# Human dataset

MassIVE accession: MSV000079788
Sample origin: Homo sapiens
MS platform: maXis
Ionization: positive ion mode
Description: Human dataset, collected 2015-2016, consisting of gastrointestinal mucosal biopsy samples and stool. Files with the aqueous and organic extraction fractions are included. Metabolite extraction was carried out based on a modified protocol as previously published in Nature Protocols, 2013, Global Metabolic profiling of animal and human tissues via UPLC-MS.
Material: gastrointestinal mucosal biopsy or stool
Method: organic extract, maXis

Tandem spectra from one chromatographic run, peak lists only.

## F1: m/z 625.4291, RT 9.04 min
393.966   6%
455.982   4%
475.987   4%
477.984   8%
540.000   16%
541.005   4%
558.010   6%
622.023   100%
623.026   37%

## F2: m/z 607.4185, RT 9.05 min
127.988   31%
129.969   69%
141.970   30%
142.007   41%
155.984   31%
170.001   31%
184.016   51%
188.010   88%
198.030   28%
202.027   33%
212.047   40%
240.077   52%
308.142   52%
310.156   100%
311.162   92%
329.174   63%
347.185   27%
351.224   57%

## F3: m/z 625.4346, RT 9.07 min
393.970   4%
455.987   5%
475.992   4%
477.990   6%
540.004   10%
541.006   7%
558.015   6%
622.028   100%
623.030   37%

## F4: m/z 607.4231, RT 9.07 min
126.984   21%
129.970   24%
142.007   18%
155.984   24%
159.981   24%
170.002   26%
184.016   45%
188.012   37%
198.032   24%
202.028   41%
226.071   18%
254.090   20%
309.145   24%
310.159   100%
311.163   46%
312.173   26%
329.175   31%
347.185   42%

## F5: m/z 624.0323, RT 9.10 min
477.988   5%
540.004   11%
558.015   4%
622.029   100%

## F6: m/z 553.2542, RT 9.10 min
120.091   4%
136.060   7%
157.069   5%
161.133   5%
165.163   5%
169.123   4%
172.004   6%
185.075   4%
217.025   5%
288.065   5%
331.216   7%
419.174   13%
420.182   6%
440.218   5%
444.109   4%
488.018   4%
551.357   7%
553.253   100%

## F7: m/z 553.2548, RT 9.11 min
123.079   7%
137.142   7%
140.145   7%
177.165   7%
179.110   7%
276.219   7%
295.190   10%
301.235   7%
339.745   7%
340.332   7%
348.180   7%
351.220   7%
417.319   7%
419.180   13%
506.355   7%
536.245   7%
550.623   9%
553.254   100%

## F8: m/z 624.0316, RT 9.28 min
393.969   3%
455.986   3%
477.987   5%
540.005   13%
558.014   5%
622.029   100%

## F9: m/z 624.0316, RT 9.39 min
393.969   4%
475.992   4%
477.988   6%
540.005   13%
558.016   4%
622.029   100%

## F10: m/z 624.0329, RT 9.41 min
393.970   4%
477.989   5%
540.005   12%
558.016   4%
622.029   100%
624.033   3%

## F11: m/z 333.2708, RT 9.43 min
95.082   17%
105.067   26%
107.083   38%
109.098   25%
119.082   30%
121.097   100%
123.113   20%
129.068   38%
135.076   21%
135.113   63%
145.102   17%
147.113   51%
171.110   22%
189.159   18%
191.175   23%
235.165   18%
249.178   31%
333.271   41%

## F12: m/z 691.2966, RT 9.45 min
134.066   7%
162.979   6%
184.071   14%
211.065   7%
249.013   8%
263.112   6%
286.122   8%
294.156   6%
365.217   7%
365.804   7%
384.206   7%
426.808   7%
602.016   8%
630.974   6%
635.511   8%
649.994   7%
650.121   7%
691.296   100%

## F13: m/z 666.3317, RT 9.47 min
147.113   4%
368.189   4%
393.776   3%
433.134   9%
436.136   3%
539.975   7%
565.228   7%
621.277   100%
621.996   43%
622.281   50%
622.365   6%
622.994   6%
623.282   7%
624.005   4%
624.282   5%
625.606   3%

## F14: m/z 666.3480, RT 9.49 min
161.093   6%
162.097   3%
264.254   3%
287.936   3%
339.179   4%
413.972   3%
433.139   7%
459.118   4%
539.994   4%
558.017   5%
562.835   3%
565.231   7%
621.290   100%
621.367   6%
622.011   63%
622.294   31%
623.010   10%
623.305   7%

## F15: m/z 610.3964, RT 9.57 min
98.983   13%
139.990   9%
155.007   10%
173.017   18%
175.023   9%
185.048   9%
240.911   9%
283.256   9%
296.950   9%
333.344   9%
373.937   9%
425.391   100%
426.396   29%
427.391   17%
438.388   11%
439.389   10%
505.350   11%
506.350   9%

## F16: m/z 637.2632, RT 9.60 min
147.107   11%
148.113   3%
163.006   3%
189.155   3%
239.032   10%
260.975   4%
337.002   37%
338.006   6%
393.059   50%
394.062   6%
469.088   10%
525.145   46%
526.151   9%
527.148   4%
581.206   100%
582.209   30%
583.209   7%
637.263   38%

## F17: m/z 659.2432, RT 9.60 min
131.051   4%
184.007   4%
184.058   4%
241.776   4%
301.127   4%
324.155   5%
359.215   3%
391.139   5%
432.840   4%
482.444   4%
512.936   3%
543.291   4%
582.206   7%
623.367   4%
639.267   4%
655.401   5%
656.401   3%
659.245   100%

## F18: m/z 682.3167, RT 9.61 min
229.177   10%
252.263   10%
311.275   11%
322.891   10%
337.002   17%
393.056   25%
394.067   16%
519.448   9%
525.149   39%
526.154   24%
527.150   16%
581.205   100%
582.209   96%
583.209   45%
637.265   72%
638.269   90%
639.268   43%
640.271   19%

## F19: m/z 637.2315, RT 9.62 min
147.100   10%
239.018   7%
295.075   3%
336.985   36%
337.988   5%
393.041   39%
394.043   6%
469.063   8%
525.119   37%
526.121   12%
581.175   100%
582.178   31%
583.180   7%
637.230   34%

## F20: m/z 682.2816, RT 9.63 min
311.263   10%
336.985   28%
393.040   44%
394.047   14%
395.039   11%
469.061   13%
525.119   31%
526.119   27%
527.126   11%
581.175   100%
582.178   95%
583.179   36%
584.182   10%
637.233   57%
638.231   62%
639.235   32%
640.233   11%
682.284   9%

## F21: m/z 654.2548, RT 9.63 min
147.099   6%
239.017   5%
336.984   14%
393.041   27%
394.043   6%
469.063   5%
525.119   27%
526.120   11%
581.175   100%
582.179   35%
583.179   6%
637.230   74%
638.233   28%
639.235   7%

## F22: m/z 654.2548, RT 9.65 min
147.100   5%
336.985   18%
393.040   25%
394.042   5%
469.063   6%
525.118   30%
526.121   8%
581.175   100%
582.179   31%
583.182   8%
637.230   69%
638.234   25%
639.234   8%

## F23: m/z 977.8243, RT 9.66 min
581.176   6%
582.182   3%
637.230   25%
638.234   10%
639.237   3%
659.210   100%
660.213   50%
661.214   9%
677.217   3%

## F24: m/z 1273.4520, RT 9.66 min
336.990   3%
525.115   5%
581.176   47%
582.175   10%
583.178   3%
637.230   100%
638.235   36%
639.237   12%
659.206   7%

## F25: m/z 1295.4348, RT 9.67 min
581.174   5%
637.232   18%
638.236   7%
659.210   100%
660.213   36%
661.214   8%

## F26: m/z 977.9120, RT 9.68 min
144.061   14%
145.096   15%
202.041   12%
222.154   11%
291.228   12%
306.907   11%
337.264   22%
341.299   14%
362.190   14%
375.878   11%
458.082   13%
575.490   13%
581.237   17%
637.289   29%
638.293   13%
639.310   14%
659.271   100%
660.269   38%

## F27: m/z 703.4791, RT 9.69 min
138.057   8%
141.000   10%
141.165   9%
165.126   11%
184.071   37%
204.081   8%
235.864   8%
321.003   9%
339.207   13%
347.297   10%
412.758   10%
589.001   9%
659.273   100%
660.275   87%
661.271   44%
670.330   9%
700.301   10%
703.480   45%

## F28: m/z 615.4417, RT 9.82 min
127.042   9%
131.093   8%
138.056   9%
155.011   9%
172.994   8%
184.078   18%
242.850   7%
264.260   12%
272.122   8%
282.936   10%
302.150   7%
328.209   7%
347.305   8%
436.282   8%
486.698   8%
522.675   9%
526.075   7%
615.440   100%

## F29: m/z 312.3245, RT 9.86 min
91.050   27%
98.983   30%
99.088   31%
102.090   27%
133.974   38%
173.137   25%
180.055   25%
190.099   27%
193.122   25%
233.166   26%
255.068   25%
255.158   35%
256.262   100%
256.292   27%
257.257   31%
276.950   34%
283.863   25%
289.173   24%

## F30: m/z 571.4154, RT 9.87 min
109.102   7%
112.049   8%
132.092   7%
135.120   8%
163.017   8%
170.993   10%
212.087   7%
226.979   8%
274.185   8%
287.148   11%
386.200   8%
449.319   7%
449.698   7%
507.364   8%
529.356   25%
530.360   8%
569.377   7%
571.417   100%

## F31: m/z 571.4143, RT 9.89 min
151.113   10%
158.966   17%
184.078   10%
196.181   9%
252.876   9%
264.962   10%
314.177   10%
336.204   10%
353.198   11%
357.255   11%
386.075   9%
409.169   10%
445.287   10%
479.746   11%
494.654   9%
498.259   9%
529.367   24%
571.414   100%

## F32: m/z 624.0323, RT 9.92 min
393.970   4%
475.990   3%
477.988   5%
540.004   12%
558.015   4%
622.029   100%

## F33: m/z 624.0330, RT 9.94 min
393.971   4%
475.992   4%
477.987   7%
540.005   13%
558.015   5%
622.029   100%

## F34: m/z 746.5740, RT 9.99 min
80.935   5%
104.106   5%
121.100   5%
153.134   5%
157.121   5%
184.072   100%
185.078   7%
213.047   5%
225.132   5%
266.258   9%
303.114   5%
308.288   6%
339.282   6%
351.232   6%
430.703   5%
460.038   5%
605.548   37%
606.557   15%

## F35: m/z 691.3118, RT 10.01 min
95.092   7%
152.009   6%
184.075   11%
184.896   9%
194.092   7%
216.098   7%
248.009   9%
265.153   6%
278.942   7%
347.168   8%
369.176   6%
398.944   6%
406.219   6%
438.959   7%
483.536   7%
506.354   7%
629.371   8%
691.311   100%

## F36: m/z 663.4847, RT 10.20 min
129.969   9%
161.098   9%
170.005   10%
184.072   11%
188.011   15%
205.154   9%
240.079   11%
338.192   17%
340.208   17%
375.217   9%
380.261   10%
393.228   13%
477.284   10%
510.243   10%
522.289   12%
540.012   12%
622.026   100%
623.041   11%

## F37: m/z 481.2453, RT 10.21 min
96.045   9%
111.083   8%
113.002   16%
122.106   10%
175.149   10%
181.137   8%
209.079   10%
232.908   8%
275.082   14%
276.084   8%
306.989   8%
339.195   12%
341.302   10%
355.197   8%
357.210   13%
375.220   20%
425.188   35%
481.246   100%

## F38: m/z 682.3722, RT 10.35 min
139.069   10%
165.024   42%
166.031   9%
210.894   8%
229.090   11%
264.257   11%
310.845   10%
313.261   9%
353.175   77%
354.179   16%
361.738   8%
485.037   10%
525.197   18%
581.252   35%
582.262   27%
637.315   100%
638.317   31%
639.323   14%

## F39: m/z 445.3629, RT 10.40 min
141.053   11%
141.960   12%
153.092   10%
154.934   11%
161.970   13%
187.016   13%
189.000   10%
209.079   11%
236.241   11%
239.058   12%
250.977   10%
256.094   11%
268.986   15%
283.137   11%
326.195   10%
400.263   11%
413.757   10%
445.364   100%

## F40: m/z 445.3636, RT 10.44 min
132.124   16%
134.036   15%
149.026   13%
150.932   14%
167.015   14%
170.003   13%
175.010   13%
184.076   23%
187.114   15%
198.129   14%
208.094   13%
213.041   14%
237.989   13%
303.339   14%
325.183   14%
359.253   14%
399.270   14%
445.363   100%

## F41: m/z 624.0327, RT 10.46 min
393.970   3%
477.989   5%
540.005   13%
558.016   4%
622.028   100%

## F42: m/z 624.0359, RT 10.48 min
393.972   4%
475.996   3%
477.993   5%
540.009   15%
558.020   5%
622.033   100%
624.037   3%

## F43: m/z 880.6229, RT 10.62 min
95.087   5%
184.071   10%
266.280   25%
267.282   7%
272.255   15%
273.262   6%
284.290   22%
430.197   5%
502.332   6%
520.502   6%
538.513   100%
539.516   45%
540.524   5%
556.523   78%
556.599   9%
557.528   30%
609.436   5%
801.272   6%

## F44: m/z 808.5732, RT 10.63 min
110.023   4%
124.998   6%
146.982   17%
158.966   4%
184.072   100%
184.104   4%
185.075   6%
207.996   3%
264.265   4%
603.532   5%
604.533   8%
625.515   9%
626.510   9%
626.590   4%
627.526   7%
749.500   6%
751.531   4%
808.571   13%

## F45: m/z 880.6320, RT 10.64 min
184.072   10%
253.735   5%
266.280   8%
272.257   12%
272.824   5%
284.291   9%
285.295   9%
297.263   5%
305.975   6%
520.504   7%
528.257   4%
538.516   100%
539.516   24%
540.523   8%
556.528   62%
557.529   23%
588.050   5%
683.491   4%

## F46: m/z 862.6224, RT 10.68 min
184.073   62%
252.265   34%
261.049   14%
264.267   100%
265.274   30%
280.268   12%
282.278   33%
328.176   14%
502.495   38%
503.504   18%
520.510   64%
521.507   35%
522.528   20%
603.532   30%
604.537   20%
605.552   18%
678.615   13%
809.728   13%

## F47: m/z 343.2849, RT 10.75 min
82.894   6%
95.081   8%
96.080   5%
103.997   6%
124.999   25%
166.163   6%
177.154   5%
177.888   8%
184.072   100%
185.074   10%
191.883   7%
197.003   6%
208.935   6%
217.887   6%
236.235   5%
258.086   6%
264.266   68%
265.269   21%

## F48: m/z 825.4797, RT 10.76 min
168.059   9%
184.073   50%
206.053   7%
246.907   6%
303.981   11%
305.979   100%
306.980   20%
371.257   7%
399.039   6%
465.314   6%
496.485   6%
521.866   6%
540.467   8%
549.835   6%
603.524   8%
708.536   6%
795.452   7%
825.473   14%

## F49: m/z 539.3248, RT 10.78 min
85.887   7%
117.024   8%
176.980   8%
184.075   20%
209.084   8%
270.066   8%
271.129   7%
302.153   13%
309.176   9%
342.293   7%
351.179   8%
369.746   7%
380.259   12%
380.762   8%
418.154   7%
432.379   9%
537.323   8%
539.326   100%

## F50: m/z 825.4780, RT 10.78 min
104.109   14%
123.123   8%
138.049   11%
146.982   21%
184.072   83%
206.053   20%
255.958   8%
305.980   100%
306.030   11%
306.981   29%
307.980   17%
367.208   8%
503.501   8%
521.260   8%
552.257   8%
569.159   8%
648.464   10%
825.478   21%

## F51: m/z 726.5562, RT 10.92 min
129.071   13%
146.980   24%
184.071   40%
232.084   12%
290.073   11%
329.196   12%
428.281   11%
440.857   11%
471.518   11%
502.501   14%
542.490   100%
543.493   28%
544.514   14%
545.490   17%
600.912   11%
666.487   69%
667.481   28%
726.558   21%

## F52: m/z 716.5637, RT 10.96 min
184.073   55%
252.267   21%
253.270   5%
264.268   100%
265.270   23%
266.277   4%
266.845   4%
272.257   5%
282.278   20%
506.489   13%
507.493   4%
518.491   30%
519.497   10%
520.503   5%
536.506   18%
537.499   11%
698.561   8%
699.560   5%

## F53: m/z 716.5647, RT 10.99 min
184.072   31%
247.243   4%
252.267   27%
253.271   3%
254.247   3%
264.268   100%
265.272   25%
272.258   4%
282.279   15%
283.282   3%
506.493   11%
507.493   5%
518.492   28%
519.495   7%
520.505   6%
536.502   16%
537.505   8%
698.556   8%

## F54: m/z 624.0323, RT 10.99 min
393.969   3%
413.974   3%
475.992   3%
477.989   5%
540.006   14%
558.015   4%
622.029   100%
624.032   3%

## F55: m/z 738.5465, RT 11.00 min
55.081   2%
174.015   2%
184.073   32%
185.076   4%
232.047   2%
244.081   2%
313.290   2%
346.791   2%
361.271   3%
393.240   3%
417.217   2%
484.318   3%
536.347   2%
576.498   3%
594.633   2%
681.477   2%
736.524   2%
738.546   100%

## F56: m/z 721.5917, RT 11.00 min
184.072   100%
185.076   4%
264.269   11%
265.271   17%
282.282   4%
283.282   4%
519.493   4%
520.500   6%
538.511   4%
542.483   4%
721.592   4%

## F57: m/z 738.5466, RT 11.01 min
63.933   2%
125.003   3%
140.072   2%
146.975   2%
166.081   2%
184.073   18%
185.078   3%
186.076   3%
248.173   2%
354.187   3%
415.220   2%
430.761   2%
457.122   2%
468.833   2%
484.325   3%
512.309   3%
576.494   2%
738.546   100%

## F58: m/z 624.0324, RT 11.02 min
455.987   3%
475.994   3%
477.987   5%
540.005   12%
558.016   4%
622.029   100%
624.033   3%

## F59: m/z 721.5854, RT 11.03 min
124.999   3%
184.073   100%
185.077   6%
252.267   5%
253.267   4%
254.275   3%
264.267   13%
265.270   10%
266.274   5%
519.493   4%
520.493   6%
538.503   4%

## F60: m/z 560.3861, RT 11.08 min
98.981   12%
125.002   12%
184.074   9%
207.000   16%
212.024   13%
241.100   10%
252.017   11%
272.118   10%
291.078   17%
295.224   13%
347.137   55%
403.199   100%
451.158   10%
459.272   44%
460.273   11%
515.319   16%
516.327   12%
522.252   10%

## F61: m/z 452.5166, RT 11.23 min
133.085   11%
166.979   12%
184.079   15%
184.203   11%
213.070   10%
253.246   11%
254.075   9%
291.126   10%
298.306   11%
310.350   9%
311.354   10%
312.362   12%
313.370   10%
315.182   16%
323.816   11%
346.202   9%
348.191   10%
452.516   100%

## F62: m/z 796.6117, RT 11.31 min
104.108   3%
146.981   13%
156.805   3%
184.073   100%
185.075   16%
354.196   3%
538.521   6%
550.351   5%
556.537   4%
721.388   3%
733.929   4%
740.560   4%
794.606   4%

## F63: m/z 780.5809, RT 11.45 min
146.981   9%
159.124   8%
184.073   100%
185.076   14%
186.082   10%
203.178   11%
240.245   7%
274.094   13%
282.279   9%
361.277   7%
362.275   11%
389.304   12%
390.308   9%
420.321   10%
484.499   7%
598.483   7%
777.616   7%
780.588   7%

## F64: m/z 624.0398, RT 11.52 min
393.973   3%
477.993   5%
540.010   13%
558.022   4%
622.035   100%

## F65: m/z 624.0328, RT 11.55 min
393.970   4%
415.972   3%
455.987   3%
475.992   3%
477.989   5%
540.006   14%
558.016   5%
622.028   100%
624.033   4%

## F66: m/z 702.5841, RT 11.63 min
83.088   4%
124.999   13%
184.073   100%
255.087   4%
256.262   14%
264.268   9%
266.284   16%
284.295   19%
302.303   6%
313.273   11%
314.276   5%
416.832   4%
496.025   4%
522.523   37%
523.530   21%
524.527   7%
540.536   9%
541.535   9%

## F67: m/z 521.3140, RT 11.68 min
103.940   8%
111.089   9%
147.016   9%
162.907   9%
183.058   9%
184.077   34%
194.034   14%
216.923   9%
245.879   9%
260.923   10%
318.997   9%
349.959   9%
420.256   9%
445.275   9%
482.289   9%
496.494   9%
501.334   10%
521.314   100%

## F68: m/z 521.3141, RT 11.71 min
124.998   11%
166.066   7%
169.026   14%
177.162   8%
184.072   52%
244.939   8%
253.958   7%
326.166   9%
329.016   8%
378.717   7%
389.194   7%
389.245   7%
404.246   8%
409.172   7%
438.116   8%
441.796   7%
519.399   9%
521.313   100%

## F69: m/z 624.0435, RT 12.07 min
477.996   5%
540.014   13%
558.024   5%
622.039   100%

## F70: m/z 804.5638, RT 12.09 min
146.984   42%
147.983   5%
184.077   100%
185.077   7%
313.274   12%
314.287   5%
337.279   5%
361.279   5%
489.248   6%
599.509   15%
600.521   9%
621.495   53%
622.495   34%
623.504   7%
745.485   31%
746.487   16%
747.500   7%
804.562   33%

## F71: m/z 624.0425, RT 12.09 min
393.977   4%
455.996   3%
476.001   3%
477.997   6%
540.015   14%
558.025   5%
622.040   100%
624.043   3%

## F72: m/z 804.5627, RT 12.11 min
146.984   67%
147.988   7%
184.076   97%
185.081   14%
204.182   5%
313.278   7%
385.277   6%
489.246   13%
599.516   18%
600.511   11%
601.534   6%
621.495   100%
622.495   50%
623.497   13%
745.489   53%
746.493   22%
747.491   7%
804.563   67%

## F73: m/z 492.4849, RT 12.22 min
116.065   6%
123.046   6%
183.067   6%
184.079   6%
185.089   6%
193.067   6%
197.224   6%
224.243   16%
236.241   100%
237.243   23%
238.253   6%
254.251   15%
254.292   6%
256.276   9%
264.273   42%
265.276   7%
282.282   8%
284.924   6%

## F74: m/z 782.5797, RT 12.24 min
146.983   18%
184.076   100%
185.079   5%
575.512   5%
597.492   9%
598.497   4%
721.487   7%
722.492   5%
780.561   13%
782.581   8%
